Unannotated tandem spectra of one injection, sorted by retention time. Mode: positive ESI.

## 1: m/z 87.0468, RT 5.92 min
abundant [> 50 %]: 42.0395, 44.9993
less abundant [10–50 %]: 40.0303, 41.0413, 43.0174, 44.0130, 46.0280, 46.9017, 47.0057, 50.9508, 51.9275, 54.0202, 55.0362, 55.9712, 60.0411, 66.0918, 69.0035, 70.0287, 74.9993, 78.9083, 82.0182

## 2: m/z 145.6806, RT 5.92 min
abundant [> 50 %]: 43.0192, 45.0352, 87.0465
less abundant [10–50 %]: 60.0825
low abundance [≤ 10 %]: 44.0513, 58.0659

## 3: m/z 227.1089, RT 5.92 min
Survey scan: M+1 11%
abundant [> 50 %]: 87.0452
less abundant [10–50 %]: 60.0825
low abundance [≤ 10 %]: 43.0201, 45.0342, 58.0659, 110.0771, 124.0086, 146.1210

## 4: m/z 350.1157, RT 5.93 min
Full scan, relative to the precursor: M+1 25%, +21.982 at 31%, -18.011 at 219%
abundant [> 50 %]: 76.0239, 100.0201, 116.0207, 118.0336, 130.0509, 162.0267, 203.0526
less abundant [10–50 %]: 58.0092, 58.9949, 67.0584, 84.0440, 93.8756, 113.8661, 114.0131, 121.0421, 125.0091, 125.9789, 143.9934, 146.0310, 148.0607, 179.0491, 245.0776

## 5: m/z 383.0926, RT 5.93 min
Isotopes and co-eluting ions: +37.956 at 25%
abundant [> 50 %]: 118.0336, 198.0078, 212.0292, 266.0825
less abundant [10–50 %]: 76.0239, 90.0350, 110.0476, 116.0162, 170.9991, 184.0214, 203.0606, 212.7789, 214.9677, 224.0455, 230.0211, 257.0525, 270.0724, 272.9346, 295.0990, 297.9765, 312.0889, 319.2375

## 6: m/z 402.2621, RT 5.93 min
abundant [> 50 %]: 289.1756
less abundant [10–50 %]: 40.9603, 70.0734, 86.0972, 101.0658, 123.0651, 172.9175, 189.1024, 191.0418, 198.0117, 205.1829, 206.0555, 212.1561, 213.0373, 222.8124, 234.0951, 236.2114, 242.2280, 251.0672, 253.1737, 254.1250, 338.9710

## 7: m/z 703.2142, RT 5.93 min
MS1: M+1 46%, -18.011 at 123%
abundant [> 50 %]: 527.1552, 543.1436
less abundant [10–50 %]: 162.1216, 187.9195, 191.0554, 207.0290, 245.8019, 311.1437, 323.2425, 359.1099, 360.1093, 361.1368, 375.0900, 381.0690, 397.0713, 399.4524, 402.2605, 404.2078, 412.1151, 528.1753, 549.1571, 695.2134

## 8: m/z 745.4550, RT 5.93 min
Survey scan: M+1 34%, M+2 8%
abundant [> 50 %]: 745.4509

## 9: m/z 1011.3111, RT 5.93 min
abundant [> 50 %]: 745.4509
less abundant [10–50 %]: 1011.3110
low abundance [≤ 10 %]: 865.2261

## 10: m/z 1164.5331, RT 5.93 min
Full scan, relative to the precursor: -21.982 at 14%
abundant [> 50 %]: 1164.5325
less abundant [10–50 %]: 601.5145, 865.3295, 1011.2484, 1091.2483, 1161.5658
low abundance [≤ 10 %]: 147.1642, 156.9174, 158.1327, 176.9342, 183.8861, 232.0033, 284.8282, 336.2700, 428.5172, 438.2507, 456.2490, 580.9438, 583.8470, 687.0151, 803.2574, 837.4418

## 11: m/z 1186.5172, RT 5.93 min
abundant [> 50 %]: 1186.5188
less abundant [10–50 %]: 1164.4941
low abundance [≤ 10 %]: 164.8366, 181.7805, 192.9795, 207.0634, 246.0774, 319.1923, 358.7052, 362.7651, 365.2937, 525.7686, 527.1326, 529.1802, 532.7359, 541.6902, 547.0021, 548.7949, 573.1690, 593.0106, 601.0355, 1112.7365

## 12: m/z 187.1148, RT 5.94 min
abundant [> 50 %]: 40.9612, 84.0466
less abundant [10–50 %]: 56.0501
low abundance [≤ 10 %]: 43.0164, 46.0309, 48.0374, 58.0595, 70.0699, 82.0691, 83.0626, 85.0338, 86.0594, 88.0169, 95.0174, 96.0807, 98.8528, 100.0792, 101.1110, 108.9784, 116.0737, 124.0775, 128.0760

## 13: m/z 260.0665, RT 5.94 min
abundant [> 50 %]: 84.0814, 98.9800
less abundant [10–50 %]: 70.0664, 88.0762, 128.0044
low abundance [≤ 10 %]: 48.9712, 86.0776, 114.0732, 124.0227, 127.0934, 128.9762, 168.8812, 169.0072, 170.0942, 170.9109, 171.0928, 181.8905, 191.0612, 208.1022, 232.8218, 250.2284, 256.2735

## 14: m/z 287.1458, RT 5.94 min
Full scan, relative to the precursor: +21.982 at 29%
abundant [> 50 %]: 70.0676
less abundant [10–50 %]: 127.0918, 155.0849
low abundance [≤ 10 %]: 48.9112, 50.9278, 72.0853, 81.0499, 98.9967, 101.0827, 114.1077, 115.0569, 122.0771, 123.0636, 124.0086, 125.9931, 128.9299, 133.0669, 139.0449, 145.9512, 153.9564, 164.1931, 170.9494

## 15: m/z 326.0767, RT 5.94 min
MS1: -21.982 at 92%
abundant [> 50 %]: 207.0169
less abundant [10–50 %]: 48.0111, 59.0542, 70.0699, 85.9551, 113.9921, 130.0558, 133.0896, 151.0252, 152.0286, 152.8458, 158.0903, 172.0629, 219.0108, 221.0224, 225.0247, 236.0538, 240.0456, 243.1124, 249.1602, 281.0011, 282.0528

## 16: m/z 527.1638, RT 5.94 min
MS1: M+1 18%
abundant [> 50 %]: 191.0477, 359.1046
less abundant [10–50 %]: 381.0882, 527.1616

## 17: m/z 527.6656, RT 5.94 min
abundant [> 50 %]: 191.0477, 359.1046
less abundant [10–50 %]: 192.0513, 360.1013, 381.0854
low abundance [≤ 10 %]: 213.0270, 358.0109, 375.0791, 382.1039

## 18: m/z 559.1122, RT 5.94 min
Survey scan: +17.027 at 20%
abundant [> 50 %]: 207.0189, 222.9928
less abundant [10–50 %]: 43.0091, 44.9861, 47.0144, 68.9696, 76.9112, 105.9858, 113.0996, 136.0059, 167.1979, 177.1006, 184.1110, 191.0438, 217.0498, 239.9368, 359.1179, 360.1040, 375.0845, 391.0537, 471.7266, 528.1721

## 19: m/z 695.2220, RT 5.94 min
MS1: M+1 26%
abundant [> 50 %]: 527.1648
less abundant [10–50 %]: 359.1046, 549.1472
low abundance [≤ 10 %]: 191.0457

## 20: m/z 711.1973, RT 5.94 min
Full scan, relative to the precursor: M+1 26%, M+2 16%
abundant [> 50 %]: 527.1616, 543.1337
less abundant [10–50 %]: 207.0250, 359.1046, 375.0764, 565.1224, 695.2245, 711.1897
low abundance [≤ 10 %]: 185.9309, 191.0515, 381.0937, 397.0657, 549.1439, 559.1049, 695.3579

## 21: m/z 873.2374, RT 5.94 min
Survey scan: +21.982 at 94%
abundant [> 50 %]: 727.1694
less abundant [10–50 %]: 193.7749, 194.7974, 207.0108, 234.2952, 246.2825, 256.2713, 297.0408, 305.3798, 323.6949, 329.8759, 356.2023, 366.9474, 375.0845, 498.4049, 527.1680, 543.1533, 565.1224, 689.2050, 705.1946, 711.2084, 789.7800

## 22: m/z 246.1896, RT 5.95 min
abundant [> 50 %]: 70.0665, 72.0842, 84.0841, 130.0912, 147.1167
less abundant [10–50 %]: 55.0571, 62.9817, 74.0495, 85.0288, 87.9867, 98.0984, 112.0917, 125.0108, 127.0587, 129.1105, 153.8555, 162.8043, 164.0385, 165.0842, 174.0117, 228.0796, 234.9736

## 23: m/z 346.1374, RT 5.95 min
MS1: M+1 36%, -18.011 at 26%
abundant [> 50 %]: 56.0501, 98.9899, 168.0825, 191.0460, 197.0521, 200.0522, 214.0912
less abundant [10–50 %]: 70.0559, 72.0806, 84.0854, 88.0368, 93.8635, 172.2218, 174.9919, 176.9961, 181.0313, 192.0516, 199.0119, 209.0950, 214.2495, 218.0451, 226.9815

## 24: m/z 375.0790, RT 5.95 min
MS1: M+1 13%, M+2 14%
abundant [> 50 %]: 207.0213
less abundant [10–50 %]: 129.1057, 136.0798, 191.0441, 213.0971, 262.1659
low abundance [≤ 10 %]: 45.0060, 58.0853, 84.0828, 85.0430, 86.0960, 88.0407, 102.0587, 113.0759, 130.0495, 139.0352, 139.9414, 144.9277, 146.9889, 149.9531, 160.0367, 168.9783

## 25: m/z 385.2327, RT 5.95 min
abundant [> 50 %]: 134.0302, 136.0684
less abundant [10–50 %]: 88.0236
low abundance [≤ 10 %]: 97.0323, 116.0739, 175.1314, 232.0679, 295.2129

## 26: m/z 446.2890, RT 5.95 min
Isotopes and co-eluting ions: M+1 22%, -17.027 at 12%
abundant [> 50 %]: 446.2844
less abundant [10–50 %]: 136.0667, 211.1322, 219.0090, 228.1645, 298.1710, 333.2004
low abundance [≤ 10 %]: 46.0500, 86.0986, 88.0249, 115.0888, 125.9018, 133.1092, 134.0383, 186.1324, 209.0158, 219.1255, 246.1704, 255.8601, 358.2242, 385.2372, 428.3055

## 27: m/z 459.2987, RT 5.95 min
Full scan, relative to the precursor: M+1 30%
abundant [> 50 %]: 459.3047
less abundant [10–50 %]: 191.0460, 282.1406, 298.1589, 333.2004, 429.8425, 446.2933
low abundance [≤ 10 %]: 58.8946, 60.9320, 69.0877, 77.9203, 105.8500, 115.0857, 117.0997, 155.0851, 160.9715, 179.0287, 184.0827, 187.1250, 189.1664, 201.0214, 207.0233

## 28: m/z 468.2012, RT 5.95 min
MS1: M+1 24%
abundant [> 50 %]: 468.2024
less abundant [10–50 %]: 69.9889, 75.9701, 103.9099, 106.8863, 110.0743, 120.0054, 178.1948, 180.8271, 190.8596, 191.0363, 193.0891, 207.0253, 212.9904, 230.1195, 235.0964, 237.7327, 258.7094, 375.1668, 450.2120, 459.3107, 463.7126

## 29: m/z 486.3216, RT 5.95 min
abundant [> 50 %]: 486.3189
less abundant [10–50 %]: 70.0665, 112.0917, 128.0317, 181.8699, 191.0479, 318.0664, 359.1052, 427.2852, 468.3240
low abundance [≤ 10 %]: 51.0754, 66.0930, 166.8894, 170.8082, 177.0260, 183.9435, 191.8763, 199.9170, 237.1307, 239.7717, 246.0646, 246.8655

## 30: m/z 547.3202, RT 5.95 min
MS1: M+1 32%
abundant [> 50 %]: 547.3218
low abundance [≤ 10 %]: 70.0653, 127.0872, 152.0877, 155.0886, 166.1042, 191.0460, 207.0132, 237.1501, 240.1375, 269.1751, 294.1707, 311.1913, 337.2118, 354.2375, 365.2029, 382.2309, 393.2390, 400.2455, 486.3282, 490.2940, 530.2905

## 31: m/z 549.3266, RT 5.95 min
abundant [> 50 %]: 547.3185, 549.3259
low abundance [≤ 10 %]: 147.0758, 160.8930, 169.0678, 178.0691, 180.9802, 191.0499, 195.0862, 206.8515, 207.0192, 226.2304, 252.2224, 294.1659, 294.3226, 296.1796, 306.0117, 365.2110, 381.0970, 403.0705, 473.2517, 475.1552

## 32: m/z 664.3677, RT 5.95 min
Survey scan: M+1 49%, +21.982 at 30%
abundant [> 50 %]: 524.0725, 549.3325
less abundant [10–50 %]: 180.8970, 225.1368, 228.8932, 231.7918, 232.0915, 255.8511, 257.2783, 280.0835, 294.1779, 304.9261, 319.1626, 349.6920, 357.3682, 359.0972, 368.1092, 371.0054, 375.0525, 428.0641, 468.0594, 549.2040

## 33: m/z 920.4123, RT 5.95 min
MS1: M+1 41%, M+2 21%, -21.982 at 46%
abundant [> 50 %]: 920.4075
less abundant [10–50 %]: 405.7384, 543.1378, 664.3567, 749.3556
low abundance [≤ 10 %]: 186.9501, 250.1710, 251.2859, 274.8468, 278.1348, 281.1076, 284.6910, 299.6897, 322.1145, 344.0541, 344.2210, 356.1975, 358.4237, 359.0919, 365.8585, 368.4221, 391.7606

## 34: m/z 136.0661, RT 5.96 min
abundant [> 50 %]: 119.0390
less abundant [10–50 %]: 55.0290, 91.0569, 92.0290, 109.0196, 136.0667
low abundance [≤ 10 %]: 41.0621, 41.9494, 45.0098, 48.0365, 48.9113, 50.0103, 51.9165, 54.0007, 65.0223, 67.0390, 68.9674, 74.0374, 77.0161, 82.0386, 94.0488, 118.0460

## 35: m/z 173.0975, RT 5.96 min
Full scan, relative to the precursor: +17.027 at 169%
abundant [> 50 %]: 70.0688
less abundant [10–50 %]: 44.0504, 55.0582, 67.0447, 82.0654, 83.0473, 84.0854, 89.0498, 95.8812, 96.0740, 97.0766, 99.0570, 100.0273, 106.9357, 108.9390, 110.0846, 111.0526, 113.0206, 114.0688, 116.0708, 119.0390, 135.0196

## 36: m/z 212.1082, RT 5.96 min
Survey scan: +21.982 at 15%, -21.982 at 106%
abundant [> 50 %]: 45.0343, 95.0614, 109.9947, 167.0819
less abundant [10–50 %]: 42.0359, 43.9115, 44.0401, 46.9537, 70.0312, 84.0815, 106.0627, 109.0519, 111.0585, 129.8685, 132.0751, 137.0504, 137.8892, 138.1665, 141.8565, 143.0878, 144.1353, 151.0928

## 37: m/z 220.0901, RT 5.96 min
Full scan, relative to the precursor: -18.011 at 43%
abundant [> 50 %]: 84.0454
less abundant [10–50 %]: 102.0616, 130.0544
low abundance [≤ 10 %]: 43.0174, 45.0362, 56.0522, 57.0340, 63.0063, 64.9226, 70.0712, 72.0233, 85.0301, 90.0592, 96.0299, 98.9759, 110.0640, 121.0732, 123.9650, 128.0698, 133.0703, 148.0712, 156.0685

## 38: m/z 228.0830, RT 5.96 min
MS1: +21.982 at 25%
abundant [> 50 %]: 130.0511
less abundant [10–50 %]: 78.9696, 81.0728, 84.0441, 98.0442, 100.8527, 102.0602, 107.9175, 114.1304, 123.0840, 123.8335, 139.0020, 139.1180, 139.8882, 140.1543, 141.9519, 145.1274, 146.8748, 148.0164, 171.0784, 182.0822, 222.9176

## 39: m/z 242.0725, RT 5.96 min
abundant [> 50 %]: 58.0649, 59.0716, 84.0841, 98.9773, 128.1096, 197.1033
less abundant [10–50 %]: 64.0547, 70.0653, 71.0664, 78.0655, 82.0412, 85.0858, 87.9893, 95.0724, 99.1032, 99.9823, 117.1133, 124.8993, 128.8615, 129.1137, 142.8878, 196.1043

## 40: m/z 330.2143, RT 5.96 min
abundant [> 50 %]: 330.2134
less abundant [10–50 %]: 70.0665, 72.0770, 91.0595, 95.0875, 98.9843, 99.9838, 109.0813, 116.0724, 124.0855, 142.0842, 146.0686, 152.0687, 156.0720, 157.1167, 168.0916, 179.1002, 180.1134, 184.0732, 198.0970, 242.1802, 243.1501

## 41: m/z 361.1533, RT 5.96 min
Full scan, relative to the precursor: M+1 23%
abundant [> 50 %]: 235.0900, 257.1003, 315.1482, 361.1481
less abundant [10–50 %]: 85.0780, 86.0986, 89.1081, 153.1190, 156.0668, 163.0806, 169.1044, 179.0719, 183.0545, 183.8749, 191.0518, 192.9973, 209.1052, 242.0840, 259.1165, 286.0823, 298.1201, 344.1297

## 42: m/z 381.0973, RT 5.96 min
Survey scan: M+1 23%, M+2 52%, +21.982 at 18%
abundant [> 50 %]: 181.9931, 196.0098, 210.0349, 264.1036, 276.0924, 335.0809
less abundant [10–50 %]: 81.0715, 140.9958, 142.0474, 146.9804, 152.1085, 154.9801, 160.0990, 161.9769, 165.9919, 168.0096, 168.9929, 193.0032, 214.0192, 274.0762, 291.0959, 381.0997

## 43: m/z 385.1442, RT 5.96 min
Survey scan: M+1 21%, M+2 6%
abundant [> 50 %]: 134.0302, 136.0651
less abundant [10–50 %]: 88.0236
low abundance [≤ 10 %]: 97.0296, 250.0843

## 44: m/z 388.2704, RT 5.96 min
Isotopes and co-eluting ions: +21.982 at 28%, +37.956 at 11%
abundant [> 50 %]: 129.1073
less abundant [10–50 %]: 71.0889, 84.0802, 86.1012, 88.0249, 95.9390, 101.0631, 111.0511, 134.0302, 136.0667, 147.0741, 185.1310, 197.1704, 224.1868, 285.2320, 388.2690
low abundance [≤ 10 %]: 57.0711, 61.9465, 83.0525, 101.9906, 103.9443, 116.0754

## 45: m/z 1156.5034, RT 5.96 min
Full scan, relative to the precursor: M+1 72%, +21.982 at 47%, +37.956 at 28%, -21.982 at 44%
abundant [> 50 %]: 1156.5055
low abundance [≤ 10 %]: 84.0815, 155.1184, 192.1568, 198.8078, 209.8944, 239.0476, 242.1868, 258.8541, 284.1080, 288.7341, 289.0685, 304.9187, 316.2868, 318.1591, 326.6808, 334.2556, 336.1777, 358.9241, 376.7991, 917.0338, 1083.6726

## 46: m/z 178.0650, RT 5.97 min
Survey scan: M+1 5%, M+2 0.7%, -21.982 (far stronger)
abundant [> 50 %]: 88.0235, 89.0099
less abundant [10–50 %]: 44.0382, 47.0443, 58.0542, 61.0120, 68.0484, 71.0521, 77.9575, 79.0295, 86.0412, 91.0514, 103.8840, 115.9723, 118.0703, 120.0207, 121.0994, 132.0443, 133.0475, 134.1049, 136.0338, 162.0322

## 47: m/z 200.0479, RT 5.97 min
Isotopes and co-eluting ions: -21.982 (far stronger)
abundant [> 50 %]: 98.9772
low abundance [≤ 10 %]: 54.9862, 70.0676, 71.9493, 82.0666, 84.0853, 154.0454, 200.0500

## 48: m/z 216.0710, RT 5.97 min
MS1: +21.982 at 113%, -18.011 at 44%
abundant [> 50 %]: 44.0513
low abundance [≤ 10 %]: 45.0352, 62.0638, 70.0653, 98.9884

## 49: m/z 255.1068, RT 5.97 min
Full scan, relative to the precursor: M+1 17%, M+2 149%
abundant [> 50 %]: 123.0590
less abundant [10–50 %]: 106.0307
low abundance [≤ 10 %]: 57.0339, 69.0327, 85.0300

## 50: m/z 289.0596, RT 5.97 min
abundant [> 50 %]: 123.0574, 186.0249
less abundant [10–50 %]: 54.9706, 58.9970, 68.9067, 71.0131, 84.0840, 100.8879, 112.0276, 130.0574, 133.1448, 134.0333, 137.0158, 140.0211, 144.0981, 145.8477, 152.0183, 158.0268, 169.0512, 191.0439, 215.0586, 243.0600

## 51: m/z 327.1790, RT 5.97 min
abundant [> 50 %]: 70.0653, 98.9884
less abundant [10–50 %]: 116.0753, 121.0282, 127.0855, 130.0671, 140.1093, 155.0920, 167.0399, 173.0988, 184.1073, 197.0499, 207.0110, 230.1279, 251.0585, 253.7265, 274.1062, 283.0404
low abundance [≤ 10 %]: 78.9820, 86.0177, 112.0202, 122.0601

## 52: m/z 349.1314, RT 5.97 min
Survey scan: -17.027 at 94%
abundant [> 50 %]: 142.0389, 170.0357, 171.0837
less abundant [10–50 %]: 70.0488, 76.0276, 84.0454, 98.9856, 119.0865, 130.0542, 147.0859, 153.0719, 162.0286, 179.0549, 188.0449, 199.0653, 211.0625, 227.0575, 229.0801, 245.0645, 252.1017, 257.0685, 314.0909

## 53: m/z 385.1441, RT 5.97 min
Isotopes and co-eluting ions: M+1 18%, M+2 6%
abundant [> 50 %]: 134.0300, 136.0650
less abundant [10–50 %]: 88.0222

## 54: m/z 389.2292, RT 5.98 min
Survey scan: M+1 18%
abundant [> 50 %]: 389.2247
less abundant [10–50 %]: 46.0652, 74.0627, 84.0454, 88.0235, 116.0768, 134.0300, 136.0682, 144.0795, 158.1010, 175.1256, 187.9794, 197.0953, 203.1569, 221.9826, 229.1333, 233.9878, 236.0064, 251.0139, 259.1570, 327.1379, 371.2162

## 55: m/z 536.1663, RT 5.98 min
abundant [> 50 %]: 200.0460, 368.1062, 415.0534
less abundant [10–50 %]: 147.0706, 191.0478, 281.0532, 341.0392, 359.0995, 390.0902, 536.1606
low abundance [≤ 10 %]: 73.0466, 128.9906, 135.9470, 136.1519, 149.0526, 158.1328, 185.0123, 201.0471, 204.0934, 381.0857, 389.2302, 503.1226

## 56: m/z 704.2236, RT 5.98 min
abundant [> 50 %]: 536.1606
less abundant [10–50 %]: 200.0460, 359.1022, 368.1035, 527.1490, 558.1453
low abundance [≤ 10 %]: 184.0844, 190.1204, 191.0400, 199.9049, 207.0292, 213.1318, 216.9940, 218.2296, 233.1587, 244.2754, 281.0649, 313.9241, 326.9905, 360.1069, 528.1660, 545.1699

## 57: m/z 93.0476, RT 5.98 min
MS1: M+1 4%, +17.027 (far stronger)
abundant [> 50 %]: 66.0370, 93.0469
less abundant [10–50 %]: 41.0098, 41.9976, 46.0042, 46.9768, 48.0657, 49.0578, 50.0192, 50.9689, 51.0713, 51.9083, 52.0228, 54.0234, 56.9713, 58.0188, 58.9021, 60.9791, 64.9282, 66.9883, 68.9767, 71.0119

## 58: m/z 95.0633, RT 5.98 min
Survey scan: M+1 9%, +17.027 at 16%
abundant [> 50 %]: 68.0530
less abundant [10–50 %]: 41.0395, 42.0359, 42.9326, 43.9245, 45.9280, 46.0567, 48.0550, 48.9319, 49.0578, 50.9398, 52.0188, 52.9370, 54.0347, 57.0021, 62.9750, 63.9074, 66.0222, 66.9630, 70.0029, 72.9998, 95.0613

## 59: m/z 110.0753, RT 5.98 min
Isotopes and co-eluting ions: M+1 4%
abundant [> 50 %]: 56.0501, 83.0613
less abundant [10–50 %]: 66.0347, 81.0436, 82.0551, 93.0483
low abundance [≤ 10 %]: 42.0340, 49.0598, 54.0358, 55.0435, 69.0455, 110.0742

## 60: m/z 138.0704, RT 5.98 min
abundant [> 50 %]: 68.0554, 83.0639, 95.0600, 110.0742
less abundant [10–50 %]: 41.0359, 41.9585, 46.0690, 46.9537, 49.0588, 52.9780, 54.0440, 56.0522, 63.9467, 64.9339, 65.0392, 66.0336, 69.0514, 81.0462, 82.0564, 93.0510, 107.8765, 109.0416

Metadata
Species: Homo sapiens
Instrument: ABI Sciex 6600 TripleTOF
Genotype: YEATS4 knockdown
Material: breast cancer cells
Strain: MCF-7
Sample: chromatography: Reversed phase; ACQUITY UPLC BEH Amide (100 x 2.1mm,1.7um); sample source: MCF-7 cell
Data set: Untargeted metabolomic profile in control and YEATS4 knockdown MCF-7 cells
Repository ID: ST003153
